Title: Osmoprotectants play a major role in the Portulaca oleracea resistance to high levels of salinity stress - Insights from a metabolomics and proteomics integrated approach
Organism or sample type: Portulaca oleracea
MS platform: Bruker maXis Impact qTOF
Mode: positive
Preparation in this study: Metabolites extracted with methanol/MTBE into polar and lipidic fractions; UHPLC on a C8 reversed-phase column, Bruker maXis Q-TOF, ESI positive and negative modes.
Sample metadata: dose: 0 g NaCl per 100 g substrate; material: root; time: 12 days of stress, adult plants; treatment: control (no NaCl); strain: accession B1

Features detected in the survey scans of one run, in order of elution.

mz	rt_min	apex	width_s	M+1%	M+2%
1042.7	5.03	9.9e2	6	-	-
438.4	5.03	9.1e2	6	-	-
301.1	5.04	1.5e3	4	-	-
423.4	5.04	9.0e2	6	-	-
395.4	5.05	2.2e3	11	40	-
362.9	5.05	1.6e3	8	-	-
884.6	5.05	9.9e2	13	-	-
698.6	5.05	9.5e2	3	-	-
371.3	5.05	2.5e3	3	-	-
294.9	5.05	2.2e3	3	-	-
571.4	5.05	1.1e3	8	-	-
473.4	5.05	1.0e3	2	-	-
681.8	5.06	1.2e3	6	-	-
838.6	5.06	1.1e3	28	-	-
817.3	5.06	1.0e3	5	-	-
359.3	5.06	9.2e2	24	-	-
384.4	5.08	2.1e3	10	-	-
700.8	5.08	1.0e3	13	-	-
469.5	5.08	8.8e2	4	-	-
422.3	5.08	8.2e2	5	-	-
882.6	5.09	2.2e3	9	-	-
934.7	5.09	1.0e3	9	72	-
835.9	5.10	9.6e2	4	-	-
682.6	5.10	8.2e2	6	-	-
434.3	5.10	1.8e3	7	-	-
362.9	5.10	1.4e3	7	-	-
700.5	5.10	1.0e3	28	-	-
421.3	5.11	1.8e3	11	-	-
874.6	5.11	9.4e2	10	-	-
720.6	5.11	8.9e2	9	-	-
301.1	5.12	1.3e3	4	-	-
664.5	5.12	8.6e2	6	-	-
431.2	5.13	1.0e3	16	-	-
451.4	5.13	9.8e2	10	-	-
469.5	5.13	9.2e2	2	-	-
437.3	5.14	1.4e3	12	-	-
875.6	5.14	9.0e2	7	-	-
897.1	5.14	8.9e2	22	-	-
875.3	5.14	8.3e2	14	-	-
490.9	5.14	8.2e2	6	-	-
1012.7	5.15	1.0e3	13	-	-
914.0	5.15	8.8e2	5	-	-
788.6	5.15	2.0e3	14	-	-
469.5	5.15	1.7e3	2	-	-
450.3	5.15	1.6e3	11	-	-
766.6	5.15	9.6e2	4	-	-
542.4	5.16	1.1e3	9	-	-
308.2	5.16	9.4e2	24	-	-
430.9	5.16	8.6e2	7	-	-
469.5	5.18	1.0e3	2	-	-
894.3	5.19	1.1e3	27	-	-
1070.8	5.20	1.1e3	6	73	-
549.4	5.20	1.1e3	43	-	-
362.9	5.20	1.0e3	5	-	-
301.1	5.21	1.6e3	5	-	-
1042.2	5.21	1.1e3	34	-	-
789.6	5.21	1.1e3	15	-	-
1071.3	5.21	9.5e2	47	-	-
809.6	5.21	9.5e2	12	-	-
372.3	5.22	1.2e3	102	-	-
1013.2	5.22	1.1e3	17	-	-
430.9	5.22	9.9e2	5	-	-
324.2	5.22	9.6e2	55	-	-
555.4	5.22	9.4e2	9	-	-
723.0	5.23	8.2e2	5	-	-
307.2	5.24	2.1e3	4	-	-
512.4	5.24	1.3e3	13	-	-
1041.7	5.24	9.4e2	32	-	-
925.7	5.24	8.4e2	5	-	-
541.4	5.25	2.4e3	11	-	-
362.9	5.25	1.5e3	6	-	-
617.5	5.25	1.4e3	5	-	-
816.6	5.25	1.1e3	21	-	-
997.8	5.25	9.9e2	6	-	-
654.3	5.25	8.4e2	4	-	-
313.3	5.25	2.2e3	12	32	-
345.1	5.25	1.1e3	37	-	-
360.3	5.25	8.3e2	9	-	-
307.2	5.26	2.5e3	4	-	-
575.5	5.26	1.7e3	12	-	-
301.1	5.27	1.6e3	5	-	-
954.7	5.27	1.1e3	64	-	-
327.2	5.28	1.6e3	7	-	-
933.3	5.28	9.2e2	6	-	-
778.6	5.29	1.3e3	13	-	-
453.8	5.29	1.1e3	6	-	-
430.9	5.29	8.2e2	4	-	-
471.8	5.30	2.0e3	3	-	-
539.4	5.30	1.8e3	11	49	-
489.8	5.30	1.2e3	8	-	-
475.4	5.30	1.1e3	10	-	-
868.1	5.30	8.7e2	15	-	-
518.4	5.31	1.6e3	12	-	-
409.4	5.31	1.4e3	4	-	-
1042.2	5.31	9.8e2	12	-	-
642.8	5.31	8.2e2	17	-	-
397.3	5.32	9.6e2	17	-	-
788.6	5.32	8.7e2	11	-	-
603.8	5.33	8.4e2	3	-	-
299.9	5.33	8.2e2	11	-	-
855.3	5.33	8.2e2	4	-	-
693.5	5.34	8.3e2	5	-	-
337.3	5.35	2.1e3	11	-	-
359.3	5.35	1.0e3	29	-	-
777.9	5.35	1.0e3	42	-	-
486.3	5.35	9.9e2	4	-	-
576.5	5.35	1.0e3	9	-	-
719.9	5.35	1.0e3	5	-	-
835.9	5.35	9.7e2	12	-	-
362.9	5.36	1.4e3	7	-	-
816.9	5.36	1.2e3	14	-	-
339.3	5.36	1.1e3	15	-	-
327.2	5.37	1.5e3	6	-	-
523.9	5.37	1.0e3	31	-	-
781.0	5.37	8.3e2	3	-	-
664.5	5.38	9.5e2	12	-	-
836.6	5.39	1.1e3	48	-	-
430.9	5.39	1.0e3	7	-	-
495.8	5.39	9.3e2	12	-	-
739.9	5.40	9.9e2	50	-	-
991.0	5.40	9.4e2	5	-	-
874.6	5.40	8.8e2	9	-	-
301.1	5.40	1.8e3	8	-	-
1522.0	5.40	9.6e2	56	-	-
297.2	5.41	9.9e2	7	-	-
933.3	5.42	9.1e2	7	-	-
955.7	5.42	8.3e2	4	-	-
817.3	5.44	1.1e3	6	-	-
642.8	5.44	1.1e3	20	-	-
307.2	5.45	2.3e3	12	-	-
362.9	5.45	1.4e3	6	-	-
461.4	5.45	1.2e3	23	-	-
926.2	5.45	9.2e2	13	-	-
984.2	5.45	8.4e2	25	-	-
797.6	5.45	1.3e3	94	-	-
722.6	5.46	1.5e3	7	-	-
781.1	5.46	1.0e3	6	-	-
933.0	5.46	9.1e2	14	-	-
835.9	5.46	8.9e2	8	-	-
766.6	5.46	8.8e2	7	-	-
327.2	5.47	1.8e3	8	-	-
353.3	5.47	1.4e3	9	-	-
875.3	5.47	1.1e3	32	-	-
489.8	5.47	8.6e2	6	-	-
759.2	5.48	1.9e3	5	-	-
1222.0	5.48	1.8e3	30	-	-
778.6	5.48	9.0e2	18	-	-
301.1	5.49	1.9e3	11	-	-
437.4	5.49	9.4e2	6	-	-
720.5	5.49	9.1e2	23	-	-
1129.3	5.50	9.0e2	5	-	-
664.5	5.50	8.1e2	10	-	-
623.5	5.50	9.5e2	3	-	-
701.7	5.50	8.3e2	4	-	-
657.5	5.51	1.7e3	12	-	-
550.6	5.51	1.2e3	33	-	-
751.5	5.51	9.2e2	35	-	-
636.6	5.52	1.5e3	9	-	-
722.6	5.52	1.4e3	8	-	-
897.1	5.52	1.0e3	11	-	-
339.3	5.52	9.8e2	15	-	-
1222.0	5.53	1.8e3	30	-	-
894.3	5.53	1.1e3	90	-	-
758.9	5.54	1.3e3	61	-	-
438.4	5.54	1.2e3	27	-	-
436.4	5.54	8.6e2	5	-	-
641.5	5.55	1.6e3	8	-	-
327.2	5.55	1.2e3	4	-	-
846.7	5.55	9.5e2	9	-	-
700.6	5.55	1.4e3	11	-	-
658.5	5.55	9.5e2	10	-	-
360.3	5.55	9.2e2	6	-	-
406.3	5.55	8.6e2	21	-	-
1100.3	5.55	8.4e2	3	-	-
362.9	5.56	1.5e3	5	-	-
777.9	5.56	1.0e3	4	-	-
739.2	5.56	8.9e2	6	-	-
297.2	5.57	9.6e2	3	-	-
983.7	5.57	9.0e2	8	-	-
723.6	5.57	8.8e2	4	-	-
869.7	5.57	8.6e2	10	-	-
855.3	5.58	1.1e3	25	-	-
354.3	5.58	1.1e3	69	-	-
324.2	5.58	1.0e3	14	-	-
700.8	5.58	9.8e2	12	-	-
660.6	5.58	9.6e2	6	-	-
680.5	5.58	9.5e2	5	-	-
642.5	5.58	8.3e2	29	-	-
451.3	5.59	1.4e3	12	-	-
430.9	5.59	1.1e3	5	-	-
1042.7	5.59	8.6e2	12	-	-
371.3	5.60	2.5e3	6	-	-
816.6	5.60	1.3e3	16	-	-
431.2	5.60	1.0e3	27	-	-
483.4	5.60	9.2e2	5	-	-
435.4	5.60	2.0e3	12	-	-
739.9	5.60	9.4e2	19	-	-
301.1	5.61	2.0e3	12	-	-
362.9	5.61	1.4e3	9	-	-
473.8	5.61	9.8e2	15	-	-
797.2	5.61	8.4e2	4	-	-
371.2	5.62	2.3e3	2	-	-
875.0	5.63	1.2e3	71	-	-
430.9	5.63	1.0e3	12	-	-
506.9	5.63	8.7e2	4	-	-
739.5	5.64	1.2e3	25	-	-
1042.2	5.64	1.1e3	27	-	-
662.1	5.64	9.0e2	3	-	-
867.6	5.64	8.5e2	5	-	-
897.6	5.65	8.4e2	9	-	-
441.4	5.65	1.0e3	11	-	-
327.2	5.66	1.7e3	11	-	-
868.7	5.66	1.2e3	7	-	-
423.4	5.66	1.1e3	11	-	-
838.6	5.66	1.0e3	17	-	-
1071.3	5.66	8.4e2	12	-	-
880.7	5.67	1.9e3	11	67	-
758.9	5.68	1.1e3	8	-	-
523.9	5.69	1.3e3	42	-	-
483.5	5.69	1.2e3	8	-	-
858.7	5.69	1.1e3	14	-	-
874.6	5.69	1.0e3	12	-	-
925.7	5.70	1.2e3	20	-	-
952.7	5.70	1.1e3	7	-	-
550.6	5.70	8.7e2	6	-	-
836.9	5.71	8.4e2	6	-	-
307.2	5.74	2.5e3	5	-	-
809.6	5.74	1.2e3	36	-	-
1012.7	5.74	1.2e3	3	-	-
486.3	5.74	1.1e3	27	-	-
777.9	5.74	1.0e3	22	-	-
739.2	5.74	8.4e2	3	-	-
797.9	5.75	1.1e3	49	-	-
914.0	5.75	8.7e2	13	-	-
722.5	5.75	8.2e2	12	-	-
781.1	5.75	8.2e2	9	-	-
293.2	5.75	1.5e3	24	-	-
719.9	5.75	1.4e3	16	-	-
509.8	5.75	9.2e2	9	-	-
662.1	5.76	1.0e3	7	-	-
623.5	5.77	1.0e3	9	-	-
661.8	5.77	1.0e3	43	-	-
897.1	5.77	1.0e3	19	-	-
1013.2	5.77	9.6e2	19	-	-
925.7	5.77	8.6e2	13	74	-
327.2	5.78	1.7e3	3	-	-
839.1	5.78	1.0e3	44	-	-
313.1	5.78	8.4e2	12	-	-
856.3	5.78	8.2e2	5	-	-
836.6	5.80	1.1e3	25	-	-
324.2	5.80	1.1e3	28	-	-
657.5	5.80	8.9e2	6	-	-
430.9	5.81	1.1e3	13	-	-
327.2	5.82	1.6e3	6	-	-
353.3	5.82	9.9e2	43	-	-
972.0	5.83	8.6e2	9	-	-
306.9	5.84	1.6e3	32	-	-
913.7	5.84	1.2e3	30	-	-
629.5	5.84	1.0e3	11	-	-
425.4	5.85	2.1e3	13	-	-
362.9	5.85	1.5e3	8	-	-
339.3	5.85	1.3e3	11	-	-
892.5	5.85	1.1e3	12	-	-
893.5	5.86	1.9e3	9	-	-
855.9	5.86	1.1e3	10	-	-
983.7	5.86	1.0e3	7	-	-
489.8	5.86	8.6e2	28	-	-
868.1	5.87	9.6e2	6	-	-
426.4	5.87	8.7e2	8	-	-
1071.3	5.87	8.2e2	10	-	-
327.2	5.89	1.5e3	2	-	-
894.6	5.89	1.2e3	18	-	-
430.9	5.89	1.0e3	13	-	-
285.0	5.90	2.1e3	42	-	-
914.0	5.90	9.8e2	8	-	-
308.2	5.91	9.6e2	8	-	-
758.2	5.91	9.1e2	51	-	-
875.3	5.91	9.1e2	5	-	-
722.5	5.92	8.8e2	6	-	-
1010.7	5.92	8.2e2	11	-	-
307.2	5.93	2.3e3	5	-	-
855.3	5.93	1.2e3	9	-	-
483.4	5.93	1.2e3	13	-	-
495.8	5.93	9.8e2	28	-	-
362.9	5.94	1.5e3	3	-	-
972.0	5.95	8.4e2	6	-	-
453.8	5.95	8.2e2	6	-	-
955.2	5.95	1.2e3	58	-	-
720.2	5.95	1.1e3	50	-	-
607.5	5.95	1.0e3	13	-	-
1070.8	5.95	8.2e2	3	-	-
952.7	5.96	8.4e2	20	-	-
836.3	5.97	1.3e3	102	-	-
372.3	5.97	9.2e2	16	-	-
363.3	5.97	8.3e2	3	-	-
293.2	5.98	1.4e3	5	-	-
642.8	5.98	9.8e2	6	-	-
984.2	5.98	8.6e2	12	-	-
372.9	5.98	8.4e2	4	-	-
468.4	5.98	8.2e2	21	-	-
933.3	5.99	9.0e2	14	-	-
371.3	5.99	2.5e3	3	-	-
751.5	5.99	8.3e2	5	-	-
867.6	6.00	1.0e3	22	-	-
752.0	6.00	9.9e2	18	-	-
661.8	6.01	9.8e2	8	-	-
700.8	6.02	1.9e3	3	-	-
301.1	6.02	1.6e3	21	-	-
835.9	6.03	1.1e3	16	-	-
591.5	6.03	1.0e3	10	-	-
310.9	6.04	2.0e3	88	-	-
362.9	6.04	1.6e3	10	-	-
855.6	6.04	1.4e3	69	-	-
299.3	6.04	1.3e3	11	-	-
313.2	6.04	8.2e2	13	-	-
371.3	6.04	2.5e3	10	-	-
327.2	6.04	1.8e3	6	-	-
473.8	6.04	1.0e3	29	-	-
453.8	6.04	8.8e2	4	-	-
952.4	6.04	8.7e2	19	-	-
307.2	6.05	2.4e3	4	-	-
549.4	6.05	1.2e3	15	-	-
1071.3	6.05	9.8e2	7	-	-
693.5	6.05	8.8e2	8	-	-
483.4	6.06	2.1e3	10	-	-
856.0	6.06	1.2e3	22	-	-
293.2	6.08	1.5e3	6	-	-
545.5	6.08	9.4e2	9	-	-
1013.7	6.08	8.1e2	4	-	-
704.6	6.09	1.6e3	5	-	-
601.5	6.09	1.4e3	11	-	-
897.1	6.09	9.9e2	28	-	-
797.9	6.09	8.3e2	10	-	-
722.5	6.09	9.0e2	4	-	-
526.4	6.09	8.9e2	5	-	-
1012.7	6.10	9.8e2	19	-	-
413.4	6.11	1.6e3	14	-	-
683.6	6.11	9.0e2	11	-	-
431.2	6.12	9.9e2	11	-	-
733.3	6.12	9.1e2	4	-	-
810.1	6.12	8.5e2	8	-	-
307.2	6.13	2.4e3	4	26	-
362.9	6.13	1.4e3	13	-	-
791.6	6.14	1.5e3	9	-	-
313.2	6.14	9.7e2	4	-	-
509.8	6.14	9.7e2	6	-	-
301.1	6.14	1.6e3	3	-	-
1013.2	6.14	1.2e3	12	-	-
429.4	6.14	1.2e3	9	-	-
306.9	6.14	1.1e3	49	-	-
506.9	6.14	8.7e2	5	-	-
682.6	6.15	1.3e3	13	-	-
991.0	6.15	8.4e2	11	-	-
914.0	6.15	8.2e2	10	-	-
617.5	6.16	1.4e3	7	-	-
781.1	6.16	8.1e2	9	-	-
872.7	6.17	1.6e3	5	-	-
896.6	6.17	1.0e3	76	-	-
926.2	6.17	9.1e2	22	-	-
791.6	6.18	2.0e3	3	-	-
810.1	6.18	8.5e2	8	-	-
512.4	6.18	8.4e2	5	-	-
293.2	6.19	1.1e3	9	-	-
705.6	6.19	9.9e2	5	-	-
720.6	6.19	8.5e2	17	-	-
498.9	6.19	8.1e2	6	-	-
872.7	6.19	1.8e3	2	-	-
424.9	6.19	1.4e3	59	-	-
704.6	6.19	1.2e3	2	-	-
430.9	6.19	1.1e3	11	-	-
874.6	6.19	1.0e3	46	-	-
451.4	6.20	8.8e2	13	-	-
327.2	6.21	1.7e3	4	-	-
910.7	6.21	9.5e2	13	-	-
873.7	6.22	1.3e3	6	59	-
836.6	6.22	1.0e3	6	-	-
438.4	6.22	9.5e2	51	-	-
359.3	6.22	8.6e2	16	-	-
896.7	6.23	1.0e3	11	-	-
388.3	6.23	1.0e3	49	-	-
313.1	6.23	9.1e2	9	-	-
911.7	6.24	9.0e2	2	-	-
633.5	6.24	1.7e3	12	60	-
971.7	6.24	1.1e3	16	-	-
984.2	6.24	8.6e2	12	-	-
617.5	6.25	1.8e3	4	44	-
293.1	6.25	1.2e3	2	-	-
612.6	6.25	1.2e3	12	-	-
550.6	6.25	1.0e3	9	-	-
875.3	6.25	1.0e3	7	-	-
718.8	6.25	9.0e2	13	-	-
867.6	6.25	8.6e2	9	-	-
809.6	6.25	8.6e2	27	-	-
972.0	6.25	8.4e2	6	-	-
1522.0	6.26	8.6e2	17	-	-
327.2	6.27	1.7e3	12	-	-
777.9	6.27	9.8e2	31	-	-
873.7	6.28	1.6e3	7	-	-
926.7	6.28	1.1e3	7	-	-
1100.3	6.28	8.6e2	11	-	-
